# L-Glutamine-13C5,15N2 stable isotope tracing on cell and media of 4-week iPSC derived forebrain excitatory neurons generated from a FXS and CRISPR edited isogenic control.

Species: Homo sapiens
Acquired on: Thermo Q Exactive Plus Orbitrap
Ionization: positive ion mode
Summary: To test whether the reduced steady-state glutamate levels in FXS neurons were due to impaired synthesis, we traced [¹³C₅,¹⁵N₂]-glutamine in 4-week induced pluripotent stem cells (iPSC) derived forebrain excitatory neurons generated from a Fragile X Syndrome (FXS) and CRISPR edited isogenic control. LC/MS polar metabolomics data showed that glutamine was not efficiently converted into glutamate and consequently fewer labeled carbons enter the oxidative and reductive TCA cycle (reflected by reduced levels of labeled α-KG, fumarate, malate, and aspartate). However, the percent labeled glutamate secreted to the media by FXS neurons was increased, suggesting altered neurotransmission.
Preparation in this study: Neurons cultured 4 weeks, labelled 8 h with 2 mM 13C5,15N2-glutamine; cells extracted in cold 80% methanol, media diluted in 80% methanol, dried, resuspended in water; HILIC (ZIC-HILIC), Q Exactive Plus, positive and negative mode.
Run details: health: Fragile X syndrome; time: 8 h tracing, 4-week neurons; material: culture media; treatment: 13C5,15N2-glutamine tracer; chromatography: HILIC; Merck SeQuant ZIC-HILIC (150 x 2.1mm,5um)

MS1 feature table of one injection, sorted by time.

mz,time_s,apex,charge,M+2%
311.269,688,4.9e4,-,-
133.097,690,7.3e5,1,-
278.881,690,6.4e4,-,-
313.176,690,4.9e4,-,-
240.925,690,4.8e4,-,-
221.074,690,4.5e4,-,-
383.217,691,4.9e4,-,-
149.096,691,4.3e4,-,-
105.034,691,3.9e4,-,-
87.092,693,1.0e6,-,-
129.055,693,5.6e4,-,-
212.106,693,5.1e4,-,-
285.200,693,4.7e4,-,-
71.069,693,4.0e4,-,-
159.100,694,6.1e4,-,-
168.066,696,6.5e4,-,-
137.107,696,5.1e4,-,-
201.160,696,5.0e4,-,-
209.190,696,4.7e4,-,-
179.118,696,4.6e4,-,-
182.118,696,4.4e4,-,-
150.113,696,3.9e4,-,-
126.078,696,3.7e4,-,-
75.094,697,5.5e4,-,-
280.162,697,4.9e4,-,-
195.113,697,4.8e4,-,-
194.154,697,4.1e4,-,-
357.249,699,8.5e4,-,-
174.113,699,5.7e4,-,-
113.060,699,5.4e4,-,-
191.180,699,4.9e4,-,-
184.108,699,4.7e4,-,-
181.122,699,3.8e4,-,-
104.107,700,8.9e5,-,-
157.170,700,1.6e5,-,-
406.145,700,8.7e4,-,-
141.051,700,7.7e4,-,-
133.086,700,6.1e4,-,-
213.639,700,4.9e4,-,-
187.144,700,4.7e4,-,-
127.123,700,4.7e4,-,-
326.280,701,5.6e4,-,-
165.071,701,4.9e4,-,-
97.065,701,4.7e4,-,-
184.133,703,5.2e4,-,-
212.087,703,4.6e4,-,-
258.243,703,3.8e4,-,-
161.129,704,3.8e5,-,-
144.102,704,2.7e5,-,-
340.268,704,5.9e4,-,-
230.175,704,4.7e4,-,-
143.118,704,4.6e4,-,-
106.052,704,3.7e4,-,-
598.068,706,5.7e4,-,-
286.958,706,5.6e4,-,-
212.106,706,5.0e4,-,-
212.128,706,4.5e4,-,-
183.102,706,3.8e4,-,-
405.009,707,7.5e4,-,-
137.984,707,5.8e4,-,-
313.176,707,5.0e4,-,-
243.158,709,1.1e5,-,-
206.190,709,5.9e4,-,-
545.980,709,5.4e4,-,-
235.180,709,4.8e4,-,-
238.180,710,5.1e4,-,-
178.036,710,4.6e4,-,-
160.116,710,4.5e4,-,-
161.082,710,4.5e4,-,-
185.165,710,4.4e4,-,-
146.165,712,5.3e5,-,-
523.998,712,2.0e5,1,-
197.129,712,6.8e4,-,-
94.046,712,6.5e4,-,-
200.128,712,5.4e4,-,-
198.149,712,4.6e4,-,-
105.074,712,4.0e4,-,-
158.118,713,1.0e5,-,-
322.965,713,6.9e4,-,-
167.154,713,5.5e4,-,-
105.034,713,4.3e4,-,-
158.922,714,7.0e4,-,-
284.889,714,6.4e4,-,-
259.190,714,6.3e4,-,-
185.129,714,5.9e4,-,-
168.123,714,5.4e4,-,-
168.069,714,4.2e4,-,-
104.107,716,7.3e5,-,-
175.144,716,1.2e5,-,-
382.865,716,8.1e4,-,-
237.164,716,5.6e4,-,-
228.171,716,4.2e4,-,-
242.999,717,8.5e4,-,-
115.070,717,6.8e4,-,-
281.164,717,5.4e4,-,-
136.112,717,5.3e4,-,-
221.074,717,5.0e4,-,-
192.138,717,4.5e4,-,-
191.179,717,4.4e4,-,-
87.092,719,1.0e6,-,-
152.057,719,8.7e4,-,-
173.165,719,6.6e4,-,-
182.081,719,5.4e4,-,-
106.053,719,5.3e4,-,-
135.117,719,4.8e4,-,-
279.101,719,4.8e4,-,-
201.160,719,4.6e4,-,-
226.904,719,4.6e4,-,-
126.078,719,4.4e4,-,-
150.027,719,4.2e4,-,-
203.007,720,3.7e5,-,-
99.067,720,9.0e4,-,-
167.118,720,7.7e4,-,-
208.170,720,7.2e4,-,-
198.128,720,6.9e4,-,-
191.093,720,5.9e4,-,-
139.078,722,2.0e5,-,-
137.060,722,1.5e5,-,-
329.218,722,9.0e4,-,-
167.107,722,5.4e4,-,-
254.175,722,5.4e4,-,-
93.045,722,4.9e4,-,-
121.102,722,3.8e4,-,-
137.054,723,9.0e4,-,-
281.939,723,8.4e4,-,-
82.014,723,6.7e4,-,-
97.065,723,4.2e4,-,-
200.165,723,4.2e4,-,-
255.098,725,1.1e5,-,-
180.904,725,1.1e5,-,-
122.060,725,5.4e4,-,-
173.092,725,5.3e4,-,-
154.061,725,4.2e4,-,-
113.060,725,4.0e4,-,-
142.948,726,7.0e5,-,-
201.973,726,1.8e5,-,-
303.921,726,1.3e5,-,-
133.076,726,9.0e4,-,-
93.057,726,8.5e4,-,-
322.873,726,7.3e4,-,-
186.944,726,7.2e4,-,-
186.149,726,6.9e4,-,-
150.091,726,6.1e4,-,-
383.217,726,5.0e4,-,-
380.858,726,4.4e4,-,-
81.070,727,7.5e4,-,-
314.269,727,6.1e4,-,-
205.004,727,6.1e4,-,-
184.133,727,5.7e4,-,-
106.052,727,5.5e4,-,-
161.079,727,5.4e4,-,-
188.092,727,4.8e4,-,-
150.078,727,4.0e4,-,-
104.107,729,9.4e5,1,-
128.954,729,4.7e5,-,-
164.930,729,4.3e5,-,-
94.066,729,3.6e5,-,-
262.907,729,2.5e5,-,-
122.007,729,1.0e5,-,-
222.921,729,9.4e4,-,-
242.907,729,8.2e4,-,-
244.033,729,6.8e4,-,-
340.884,729,6.4e4,-,-
216.123,729,6.3e4,-,-
181.108,729,5.3e4,-,-
238.180,729,4.1e4,-,-
138.068,730,5.6e5,-,-
137.064,730,2.0e5,-,-
220.925,730,2.0e5,-,-
183.975,730,1.9e5,-,-
223.955,730,1.6e5,-,-
144.927,730,1.1e5,-,-
198.113,730,9.6e4,-,-
217.950,730,8.7e4,-,-
186.912,730,8.4e4,-,-
126.103,730,7.6e4,-,-
98.080,730,7.1e4,-,-
239.932,730,5.8e4,-,-
212.165,730,5.4e4,-,-
141.077,730,4.7e4,-,-
142.061,730,3.7e4,-,-
137.067,732,4.6e5,-,-
160.076,732,3.9e5,-,-
233.149,732,1.1e5,-,-
292.142,732,6.3e4,-,-
119.061,732,5.7e4,-,-
177.102,733,1.0e5,-,-
147.169,733,9.1e4,-,-
120.973,733,6.9e4,-,-
149.096,733,6.5e4,-,-
171.076,733,5.7e4,-,-
186.197,733,5.2e4,-,-
325.160,735,1.8e5,-,-
137.084,735,1.2e5,-,-
186.961,735,6.1e4,-,-
487.213,735,6.0e4,-,-
183.113,735,6.0e4,-,-
400.244,735,4.5e4,-,-
309.227,736,6.7e4,-,-
206.190,736,5.2e4,-,-
